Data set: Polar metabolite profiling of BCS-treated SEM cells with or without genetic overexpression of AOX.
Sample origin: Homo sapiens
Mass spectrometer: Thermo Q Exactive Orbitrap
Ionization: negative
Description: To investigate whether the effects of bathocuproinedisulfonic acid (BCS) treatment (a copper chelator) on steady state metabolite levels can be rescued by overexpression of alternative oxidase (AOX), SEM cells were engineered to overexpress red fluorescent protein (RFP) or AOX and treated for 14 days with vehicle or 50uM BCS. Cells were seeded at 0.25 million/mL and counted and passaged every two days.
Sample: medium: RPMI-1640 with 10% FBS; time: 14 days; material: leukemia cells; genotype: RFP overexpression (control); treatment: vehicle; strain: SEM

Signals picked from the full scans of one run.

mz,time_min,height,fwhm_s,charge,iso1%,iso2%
94.114,1.87,1.4e6,6,-,-,-
391.024,1.87,1.3e6,8,1,28,-
408.981,1.89,3.1e6,8,1,16,-
820.575,1.89,2.7e6,18,-,-,-
169.992,1.89,2.4e6,15,-,-,-
274.003,1.89,2.1e6,6,-,-,-
260.992,1.89,1.8e6,10,-,-,-
293.176,1.91,4.4e6,9,1,21,-
364.989,1.94,3.2e6,4,-,-,-
547.962,1.94,1.3e7,10,1,21,36
309.171,1.94,1.9e6,8,-,-,-
456.973,1.94,1.3e6,9,-,-,-
157.123,2.04,1.1e7,9,1,10,-
171.139,2.04,3.0e6,13,-,-,-
192.049,2.09,7.2e6,7,1,11,4
333.092,2.09,5.0e6,7,1,16,4
165.041,2.09,4.9e6,9,1,4,8
289.102,2.09,1.5e6,7,1,15,5
143.108,2.11,5.8e6,10,1,10,-
346.051,2.19,1.4e6,15,-,-,-
242.176,2.21,3.0e7,6,1,14,1
94.981,2.21,2.1e6,19,-,-,-
457.053,2.23,2.4e6,6,1,22,8
129.092,2.24,6.3e6,6,1,7,-
153.023,2.26,1.8e6,9,-,-,-
228.160,2.31,3.8e6,4,1,13,1
503.981,2.31,2.3e6,4,1,20,7
147.020,2.31,1.6e6,12,-,-,-
127.985,2.31,1.6e6,13,-,-,-
236.002,2.33,1.9e6,6,1,12,4
155.986,2.34,2.6e7,7,1,7,34
115.076,2.34,8.5e6,6,1,5,-
125.988,2.34,5.7e6,7,1,6,-
199.976,2.34,4.4e6,7,1,10,38
161.036,2.34,3.5e6,7,1,7,-
129.056,2.34,3.0e6,6,1,7,-
136.060,2.34,2.9e6,6,-,-,-
237.052,2.34,2.7e6,4,1,10,-
165.067,2.34,2.7e6,7,1,9,-
149.036,2.34,1.6e6,6,-,-,-
192.013,2.34,1.4e6,6,-,-,-
135.056,2.36,3.7e7,6,-,-,-
121.041,2.36,2.4e6,6,-,-,-
91.022,2.54,2.4e6,57,-,-,-
170.001,2.56,1.4e6,6,-,-,-
94.981,2.64,2.0e6,23,-,-,-
94.980,2.76,2.4e6,11,-,-,-
171.999,2.81,3.1e6,15,-,-,-
91.022,2.84,2.8e6,57,-,-,-
149.997,2.89,3.6e6,88,-,-,-
150.990,2.89,1.9e6,78,-,-,-
136.994,2.89,1.4e6,85,1,8,-
120.999,2.91,9.4e6,68,-,-,-
138.020,2.91,2.4e6,71,-,-,-
94.980,2.94,2.1e6,6,-,-,-
178.992,2.99,8.0e7,82,1,7,4
148.994,2.99,4.8e7,85,-,-,-
222.982,2.99,2.1e7,57,1,9,5
446.971,2.99,1.7e7,54,1,18,9
193.008,2.99,1.1e7,94,1,9,-
164.989,2.99,7.0e6,87,1,9,-
147.020,2.99,2.9e6,62,-,-,-
161.989,2.99,2.0e6,79,-,-,-
150.002,2.99,1.4e6,82,-,-,-
366.970,2.99,1.3e6,18,-,-,-
94.981,3.24,2.3e6,13,-,-,-
381.970,3.29,2.7e6,25,-,-,-
122.991,3.29,2.2e6,7,-,-,-
396.998,3.31,1.4e6,30,1,18,-
458.909,3.32,2.0e7,37,1,17,16
410.960,3.32,1.4e7,16,-,-,-
110.991,3.32,2.6e6,9,-,-,-
319.969,3.34,3.6e6,15,1,14,-
411.963,3.34,2.2e6,16,-,-,-
124.991,3.37,2.4e6,13,-,-,-
122.991,3.39,4.3e6,6,-,-,-
126.968,3.42,5.4e6,7,-,-,-
147.020,3.51,2.2e6,26,-,-,-
365.975,3.53,4.8e6,31,1,15,-
110.991,3.54,7.9e6,9,-,-,-
122.991,3.54,7.6e6,9,-,-,-
429.936,3.58,3.5e6,41,-,-,-
142.963,3.59,3.1e6,65,-,-,-
426.937,3.61,1.7e8,44,1,17,13
338.958,3.61,4.3e6,37,-,-,-
120.999,3.64,6.6e6,22,-,-,-
382.947,3.66,2.2e6,40,-,-,-
139.989,3.66,2.1e6,7,-,-,-
292.964,3.68,7.8e6,55,-,-,-
129.019,3.68,7.5e6,13,-,-,-
123.009,3.68,2.2e6,46,-,-,-
122.991,3.71,1.4e7,10,-,-,-
289.953,3.73,1.8e6,53,-,-,-
170.958,3.73,2.0e6,47,-,-,-
107.991,3.76,3.2e6,24,-,-,-
154.963,3.78,2.1e7,70,-,-,-
126.968,3.78,9.6e6,37,-,-,-
156.959,3.83,2.2e6,47,-,-,-
106.996,3.83,1.6e6,12,-,-,-
394.749,3.83,1.5e6,4,-,-,-
395.007,3.85,2.9e6,7,-,-,-
394.923,3.85,2.3e6,4,-,-,-
184.961,3.86,7.7e7,60,1,6,9
228.951,3.86,1.2e7,41,-,-,-
268.046,3.88,1.7e6,24,-,-,-
395.173,3.90,2.4e6,13,-,-,-
291.957,3.90,2.0e6,13,-,-,-
261.974,3.93,1.3e6,13,-,-,-
822.914,3.95,4.0e6,57,-,-,-
258.098,4.02,1.5e6,12,-,-,-
106.996,4.03,2.0e6,9,-,-,-
153.988,4.05,1.6e6,13,-,-,-
262.987,4.07,1.4e6,18,-,-,-
151.981,4.08,4.1e6,28,-,-,-
87.996,4.08,1.7e6,6,-,-,-
155.966,4.08,1.7e6,51,-,-,-
258.010,4.09,4.7e6,13,-,-,-
257.967,4.12,1.0e7,19,-,-,-
107.991,4.12,5.0e6,28,-,-,-
394.757,4.12,3.2e6,3,-,-,-
197.977,4.12,2.2e6,6,-,-,-
259.970,4.12,1.9e6,26,-,-,-
153.992,4.15,1.1e7,38,-,-,-
199.991,4.15,1.3e6,6,-,-,-
94.996,4.17,2.9e6,21,-,-,-
87.996,4.17,1.9e6,6,-,-,-
153.988,4.17,1.6e6,9,-,-,-
395.188,4.19,1.7e6,7,-,-,-
232.986,4.20,1.9e6,13,-,-,-
243.986,4.20,1.5e6,7,-,-,-
257.937,4.22,1.3e6,19,-,-,-
138.988,4.22,2.5e6,12,-,-,-
306.967,4.22,2.2e6,13,-,-,-
395.008,4.24,4.2e6,4,-,-,-
257.992,4.25,8.2e6,9,-,-,-
189.992,4.25,1.6e6,23,-,-,-
197.481,4.25,1.3e6,7,-,-,-
106.996,4.27,2.3e6,13,-,-,-
306.971,4.27,2.1e6,6,-,-,-
197.977,4.27,1.7e6,6,-,-,-
212.018,4.27,1.6e6,23,-,-,-
171.015,4.32,3.8e6,97,-,-,-
394.923,4.34,5.5e6,7,-,-,-
395.172,4.34,3.5e6,3,-,-,-
258.004,4.34,3.2e6,28,-,-,-
229.975,4.34,1.3e6,6,-,-,-
258.018,4.36,2.0e6,7,-,-,-
87.996,4.37,2.9e6,18,-,-,-
262.984,4.37,1.8e6,7,-,-,-
229.999,4.37,1.3e6,4,-,-,-
353.975,4.39,1.4e6,7,-,-,-
382.966,4.41,1.6e6,7,-,-,-
94.996,4.42,3.0e6,23,-,-,-
154.996,4.42,1.5e6,35,-,-,-
257.959,4.44,7.7e6,86,-,-,-
107.991,4.44,6.0e6,89,-,-,-
138.989,4.44,2.8e6,10,-,-,-
123.986,4.44,2.5e6,32,-,-,-
335.016,4.47,2.2e6,10,-,-,-
382.947,4.47,1.3e6,6,-,-,-
257.937,4.47,1.3e6,5,-,-,-
307.022,4.49,1.4e6,38,-,-,-
153.988,4.49,1.8e6,9,-,-,-
257.945,4.51,2.3e6,29,-,-,-
395.000,4.51,4.2e6,48,-,-,-
106.996,4.51,3.0e6,12,-,-,-
154.994,4.51,1.5e6,10,-,-,-
257.970,4.54,1.3e7,16,-,-,-
306.967,4.54,2.8e6,9,-,-,-
139.023,4.54,2.2e6,19,-,-,-
212.018,4.54,2.0e6,7,-,-,-
168.045,4.54,1.6e6,13,-,-,-
795.942,4.54,1.5e6,7,-,-,-
152.989,4.56,1.8e8,120,-,-,-
350.975,4.56,7.9e7,110,-,-,-
111.994,4.56,2.4e6,50,-,-,-
395.008,4.58,5.5e6,6,-,-,-
274.980,4.59,6.3e6,98,-,-,-
153.992,4.61,1.1e7,16,-,-,-
154.985,4.61,7.9e6,85,-,-,-
202.987,4.61,1.8e6,26,-,-,-
394.923,4.64,5.8e6,6,-,-,-
226.008,4.64,3.5e6,87,-,-,-
106.996,4.64,2.8e6,13,-,-,-
140.982,4.66,1.2e7,48,-,-,-
201.002,4.66,2.7e6,59,-,-,-
88.107,4.66,1.5e6,16,-,-,-
258.018,4.68,2.4e6,7,-,-,-
110.991,4.69,3.1e7,57,-,-,-
245.982,4.69,1.1e7,99,-,-,-
112.987,4.69,1.8e6,59,-,-,-
206.990,4.69,1.7e6,13,-,-,-
259.963,4.69,1.6e6,18,-,-,-
200.013,4.69,1.4e6,22,-,-,-
257.995,4.71,1.4e7,70,-,-,-
242.982,4.71,1.3e7,96,1,11,-
135.986,4.71,4.7e6,118,-,-,-
257.865,4.71,3.5e6,6,-,-,-
174.002,4.71,3.0e6,58,-,-,-
138.002,4.71,2.8e6,69,-,-,-
